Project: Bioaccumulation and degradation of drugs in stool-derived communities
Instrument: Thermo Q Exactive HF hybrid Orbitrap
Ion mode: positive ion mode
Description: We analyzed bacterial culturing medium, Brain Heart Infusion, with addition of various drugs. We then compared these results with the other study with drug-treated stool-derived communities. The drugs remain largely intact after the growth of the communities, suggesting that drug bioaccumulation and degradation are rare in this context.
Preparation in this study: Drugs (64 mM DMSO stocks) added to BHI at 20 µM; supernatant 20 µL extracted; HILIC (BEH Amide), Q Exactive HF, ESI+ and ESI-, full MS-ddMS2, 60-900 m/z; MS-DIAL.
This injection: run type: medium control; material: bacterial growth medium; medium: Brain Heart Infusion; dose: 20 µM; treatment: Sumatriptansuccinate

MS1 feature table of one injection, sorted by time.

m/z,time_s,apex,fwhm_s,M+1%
296.240,90,2.3e6,5,-
312.135,90,1.7e6,11,-
150.091,90,7.8e5,16,-
154.086,91,2.0e6,9,-
267.145,91,2.0e6,9,-
104.107,91,2.0e6,7,-
296.168,92,2.5e6,11,-
118.123,92,1.7e6,7,-
481.194,92,1.1e6,6,-
142.123,92,9.3e5,12,-
138.091,92,7.9e5,9,-
202.123,92,7.4e5,67,-
426.191,92,5.3e5,4,-
198.087,92,5.2e5,7,-
195.123,92,4.3e5,62,-
130.086,93,3.2e6,10,9
202.147,93,3.4e6,10,18
297.575,93,1.7e6,4,-
294.720,93,1.6e6,4,-
591.278,93,8.4e5,2,-
252.088,93,5.0e5,7,-
218.154,93,4.7e5,38,-
540.230,93,3.9e5,5,-
98.072,93,3.4e5,29,-
191.048,94,2.1e6,7,-
145.076,94,1.7e6,5,-
157.089,94,1.3e6,9,-
230.048,94,1.2e6,6,-
144.102,94,9.0e5,10,-
318.125,94,8.8e5,10,-
247.091,94,6.6e5,9,-
120.066,94,6.0e5,27,-
74.534,94,5.8e5,9,-
294.710,94,4.6e5,5,-
130.123,94,9.0e5,7,-
328.916,94,4.8e5,15,-
71.086,94,3.8e5,7,-
251.085,94,2.7e6,11,-
74.286,94,1.7e6,10,-
98.097,94,1.3e6,7,-
156.082,94,1.3e6,11,-
74.287,94,1.1e6,11,-
181.097,94,7.2e5,10,-
297.238,94,5.1e5,2,-
224.996,94,4.5e5,10,-
134.096,94,3.5e5,8,-
157.086,94,3.5e5,11,-
246.099,95,1.3e6,10,-
201.139,95,1.0e6,7,-
158.097,95,7.9e5,8,-
300.145,95,6.6e5,10,-
74.535,95,4.1e5,11,-
121.076,95,1.7e6,6,-
154.098,95,9.9e5,6,-
92.037,95,4.6e5,17,-
192.150,95,3.9e5,5,-
94.065,96,4.5e6,5,9
319.118,96,2.3e6,3,13
101.108,96,1.2e6,6,-
417.095,96,9.1e5,4,-
107.071,96,9.0e5,60,-
239.176,96,7.8e5,13,-
185.092,96,5.0e5,5,-
302.171,96,4.1e5,9,-
323.124,96,3.9e5,4,-
199.144,96,3.5e5,7,-
237.160,96,1.4e6,8,-
380.150,96,1.2e6,3,-
183.989,96,9.8e5,11,-
259.144,96,8.2e5,4,-
623.340,96,7.2e5,5,41
225.123,96,7.0e5,8,-
592.296,96,4.2e5,3,-
361.173,96,4.1e5,2,-
645.322,96,3.3e5,5,-
148.097,97,3.2e6,4,-
211.108,97,1.8e6,3,-
195.149,97,1.6e6,7,19
570.314,97,1.3e6,4,32
230.140,97,5.0e5,6,-
273.159,97,4.7e5,5,-
373.244,97,4.4e5,4,-
250.129,97,3.7e5,3,-
215.995,97,3.6e5,4,-
218.085,97,3.5e5,6,-
463.241,97,1.8e6,4,26
338.080,97,1.5e6,6,-
209.128,97,1.2e6,4,-
277.013,97,1.1e6,5,-
257.129,97,9.1e5,4,-
374.174,97,8.2e5,4,-
228.134,97,5.8e5,7,-
345.213,97,5.3e5,5,-
288.192,97,5.1e5,3,-
316.149,97,5.0e5,5,-
248.113,97,4.8e5,7,-
384.347,97,4.7e5,6,-
350.169,97,4.5e5,4,-
183.113,97,4.3e5,6,-
432.108,97,4.0e5,3,-
236.165,97,4.0e5,3,-
449.276,97,3.4e5,2,-
374.228,97,3.3e5,4,-
141.102,98,2.8e6,4,9
140.082,98,2.0e6,5,-
197.128,98,1.2e6,6,-
199.189,98,1.2e6,66,-
232.145,98,8.4e5,7,-
204.087,98,6.5e5,5,-
439.255,98,6.4e5,8,-
235.987,98,6.4e5,5,-
287.069,98,5.0e5,7,-
383.168,98,4.1e5,3,-
223.988,98,3.9e5,5,-
315.145,98,1.4e6,5,-
284.161,98,1.1e6,5,-
343.059,98,9.9e5,7,-
271.165,98,8.1e5,5,-
539.180,98,7.9e5,4,-
218.102,98,7.5e5,4,-
364.223,98,7.5e5,3,-
384.085,98,7.0e5,5,-
89.060,98,6.8e5,38,-
60.783,98,6.1e5,5,-
136.507,98,5.9e5,5,-
135.618,98,5.4e5,3,-
60.784,98,4.6e5,5,-
149.023,98,4.3e5,18,-
244.131,98,4.1e5,3,-
212.092,98,3.3e5,8,-
222.113,98,4.0e6,6,13
195.113,98,2.0e6,4,13
227.150,98,1.2e6,6,-
507.243,98,1.2e6,4,-
212.128,98,1.1e6,5,-
158.092,98,6.3e5,5,-
376.187,98,5.6e5,12,-
379.107,98,4.1e5,4,-
331.224,98,4.1e5,4,-
315.170,98,4.0e5,2,-
538.323,98,3.8e5,3,-
165.102,99,1.4e6,9,-
119.035,99,1.1e6,6,-
428.214,99,9.2e5,4,26
360.213,99,7.5e5,6,-
155.118,99,7.3e5,6,-
116.107,99,5.8e5,6,-
103.055,99,4.9e5,5,-
536.308,99,4.8e5,5,-
188.165,99,4.3e5,8,-
117.066,99,3.9e5,4,-
60.045,99,4.1e6,9,-
354.134,99,2.8e6,3,17
169.061,99,2.3e6,4,-
99.056,99,5.1e5,5,-
146.097,99,3.5e5,5,-
340.169,100,9.5e5,3,-
179.118,100,8.6e5,12,-
171.113,100,7.3e5,6,-
281.033,100,6.4e5,4,-
541.123,100,6.3e5,3,-
275.160,100,5.5e5,8,-
293.147,100,3.5e5,3,-
97.076,100,3.1e6,5,7
229.118,100,2.2e6,7,10
267.170,100,7.9e5,7,-
285.144,100,7.4e5,4,-
115.087,100,7.2e5,4,-
340.023,100,6.9e5,4,-
253.155,100,5.9e5,3,-
216.102,100,5.6e5,3,-
457.266,100,4.8e5,7,-
221.128,100,4.0e5,7,-
208.069,100,3.7e5,2,-
211.090,100,3.4e5,5,-
125.071,100,3.7e6,10,-
312.138,100,3.4e6,3,-
155.081,100,2.7e6,6,9
379.172,100,1.9e6,2,20
258.135,100,1.4e6,2,-
217.118,100,1.1e6,7,-
113.108,100,9.0e5,7,-
136.090,100,8.7e5,3,-
198.087,100,3.7e5,6,-
386.028,100,3.4e5,3,-
61.040,101,1.7e6,27,-
175.002,101,1.5e6,2,-
241.062,101,1.2e6,3,-
245.077,101,1.1e6,3,-
377.100,101,7.3e5,2,-
189.113,101,6.5e5,5,-
175.119,101,6.4e5,4,-
257.150,101,5.2e5,7,-
381.049,101,4.5e5,3,-
140.071,101,4.3e5,6,-
543.065,101,4.0e5,2,-
286.012,101,3.5e5,4,-
432.181,101,3.5e5,2,-
484.076,101,3.3e5,2,-
273.084,101,4.4e6,2,10
111.056,101,3.1e6,12,-
182.104,101,1.6e6,3,-
170.081,101,1.5e6,5,-
295.066,101,1.5e6,3,-
236.971,101,1.4e6,3,-
345.002,101,1.4e6,4,-
213.123,101,1.3e6,8,12
192.159,101,1.1e6,7,-
264.138,101,8.3e5,4,-
277.997,101,7.0e5,3,-
146.081,101,4.4e5,4,-
355.118,101,4.2e5,2,-
260.186,101,3.6e5,4,-
96.045,101,3.5e5,9,-
322.126,101,3.3e5,2,-
83.061,102,3.0e6,2,-
102.103,102,2.3e6,4,-
113.035,102,2.0e6,4,-
170.092,102,9.7e5,4,-
128.082,102,9.3e5,4,-
225.160,102,9.2e5,4,-
415.198,102,4.8e5,4,-
435.035,102,4.6e5,2,-
451.160,102,3.7e5,2,-
138.043,102,2.7e6,4,-
486.176,102,8.7e5,2,-
87.092,102,4.6e5,3,-
210.135,102,4.3e5,2,-
95.049,102,4.2e5,4,-
129.066,102,4.0e5,3,-
130.050,102,3.4e5,7,-
188.092,102,3.4e5,7,-
128.107,102,2.9e6,5,9
278.114,102,2.7e6,4,14
120.056,102,2.6e6,4,-
118.123,102,1.8e6,5,-
211.144,102,1.0e6,10,-
282.154,102,6.7e5,3,-
163.060,102,6.6e5,4,-
566.094,102,6.5e5,2,-
259.079,102,6.4e5,3,-
269.338,102,5.6e5,5,-
134.071,102,5.5e5,4,-
266.878,102,4.9e5,4,-
161.107,102,4.9e5,4,-
133.061,102,4.6e5,2,-
165.079,102,4.2e5,4,-
413.239,102,4.1e5,7,-
113.071,102,3.9e5,4,-
101.034,102,3.8e5,2,-
346.187,102,3.6e5,4,-
230.129,102,3.3e5,4,-
146.071,103,3.4e6,4,-
254.123,103,2.1e6,3,-
284.139,103,2.0e6,5,-
144.081,103,2.0e6,2,-
363.050,103,1.9e6,7,-
100.112,103,1.9e6,6,-
458.062,103,1.0e6,2,-
237.097,103,7.8e5,3,-
144.113,103,6.1e5,8,-
163.087,103,6.0e5,3,-
213.135,103,5.5e5,5,-
152.071,103,4.7e5,3,-
236.150,103,4.0e5,2,-
269.101,103,4.8e6,5,-
67.026,103,3.8e6,4,-
368.029,103,2.4e6,6,14
229.097,103,1.1e6,6,-
467.200,103,9.8e5,3,-
350.156,103,9.4e5,3,-
302.114,103,6.0e5,4,-
124.076,103,5.7e5,4,-
185.128,103,5.3e5,5,-
534.103,103,4.2e5,3,-
67.277,103,3.9e5,2,-
145.061,103,3.8e5,2,-
313.162,104,1.2e6,3,-
136.076,104,1.1e6,4,-
319.161,104,7.2e5,2,-
251.176,104,4.7e5,4,-
522.103,104,1.9e6,4,29
160.108,104,1.9e6,3,-
269.186,104,8.0e5,6,-
67.276,104,6.1e5,5,-
193.064,104,5.5e5,2,-
589.120,104,1.2e6,5,-
245.128,104,9.4e5,5,-
268.022,105,1.8e6,4,-
186.124,105,1.2e6,2,-
201.087,105,1.1e6,3,-
130.106,105,1.1e6,3,-
213.087,105,1.1e6,4,-
296.033,105,9.0e5,6,-
409.202,105,7.3e5,2,-
635.161,105,7.0e5,2,-
130.159,105,5.6e5,12,-
301.155,105,5.3e5,7,-
83.061,105,4.8e6,4,-
116.144,105,2.3e6,17,-
195.161,105,1.0e6,2,-
125.107,105,6.3e5,3,-
116.071,106,3.7e6,4,-
114.072,106,3.2e6,4,-
114.074,106,3.2e6,3,-
435.082,106,1.9e6,4,-
440.108,106,1.1e6,2,-
327.050,106,1.0e6,3,-
230.144,106,3.3e6,3,-
98.512,106,2.7e6,13,-
139.123,106,6.6e5,21,-
268.111,106,2.9e6,2,-
136.048,106,1.2e6,4,-
255.017,106,1.1e6,5,-
261.145,106,7.5e5,8,-
100.087,106,4.1e5,2,-
158.027,107,1.9e6,14,-
282.127,107,1.3e6,2,-
127.087,107,1.0e6,4,-
141.001,107,9.3e5,19,-
360.159,107,5.6e5,2,-
89.042,107,3.4e6,3,-
292.129,107,1.1e6,2,-
148.114,107,6.0e5,4,-
106.069,108,3.3e6,3,-
312.192,108,1.7e6,4,-
92.037,108,4.2e5,2,-
102.092,108,3.1e6,4,-
146.980,108,6.5e5,4,-
60.081,108,1.7e6,4,-
110.522,108,6.0e5,6,-
147.113,108,5.7e5,12,-
247.119,109,9.0e5,4,-
328.916,109,8.4e5,6,-
200.996,109,6.3e5,6,-
273.145,109,5.0e5,4,-
302.521,109,4.7e5,6,-
188.128,109,4.0e6,6,12
103.810,109,3.6e6,3,22
104.405,109,3.6e6,2,-
207.207,109,3.3e6,2,-
81.034,109,2.8e6,4,-
104.408,110,1.2e6,2,-
103.809,110,1.0e6,4,-
139.988,110,5.1e5,6,-
287.889,110,4.4e5,6,-
112.087,110,9.3e5,3,-
72.081,110,4.1e6,4,-
251.176,110,1.9e6,3,-
289.012,110,7.9e5,2,-
156.102,111,9.5e5,2,-
181.988,111,6.9e5,16,-
100.112,111,6.6e5,8,-
187.087,111,6.4e5,2,-
85.076,111,3.5e6,3,-
190.107,111,2.4e6,9,-
285.160,111,1.3e6,2,-
311.106,111,7.3e5,2,-
485.309,111,4.1e5,2,-
297.146,111,3.6e5,4,-
156.077,112,4.7e6,3,8
214.119,112,2.4e6,3,13
180.102,112,1.7e6,2,-
208.181,112,1.1e6,2,-
390.176,112,8.2e5,4,-
175.119,112,7.1e5,8,-
217.064,112,4.3e5,2,-
212.092,112,4.1e5,3,-
247.108,112,4.0e5,3,-
246.145,112,3.8e5,2,-
230.102,112,4.2e6,4,13
186.076,112,2.6e6,4,-
747.372,112,2.5e6,4,40
272.128,112,8.6e5,2,-
487.276,112,6.2e5,4,-
128.082,112,5.1e5,2,-
123.092,112,5.0e5,11,-
170.093,112,4.9e5,2,-
267.171,112,4.7e5,3,-
98.072,112,4.6e5,2,-
224.012,112,3.9e5,9,-
510.292,112,3.8e5,3,-
609.361,112,3.7e5,2,-
171.113,112,3.6e5,5,-
248.113,112,3.4e5,3,-
329.183,112,3.4e5,2,-
197.129,112,3.4e6,3,12
158.093,112,1.9e6,2,-
469.266,112,5.9e5,3,-
243.145,112,4.9e5,4,-
202.123,112,4.4e5,24,-
181.097,112,4.0e5,4,-
153.102,113,4.5e6,11,9
151.075,113,2.3e6,3,-
168.102,113,1.7e6,3,-
86.060,113,8.6e5,9,-
198.113,113,4.8e5,3,-
413.240,113,4.7e5,5,-
212.103,113,4.6e5,7,-
331.198,113,4.6e5,4,-
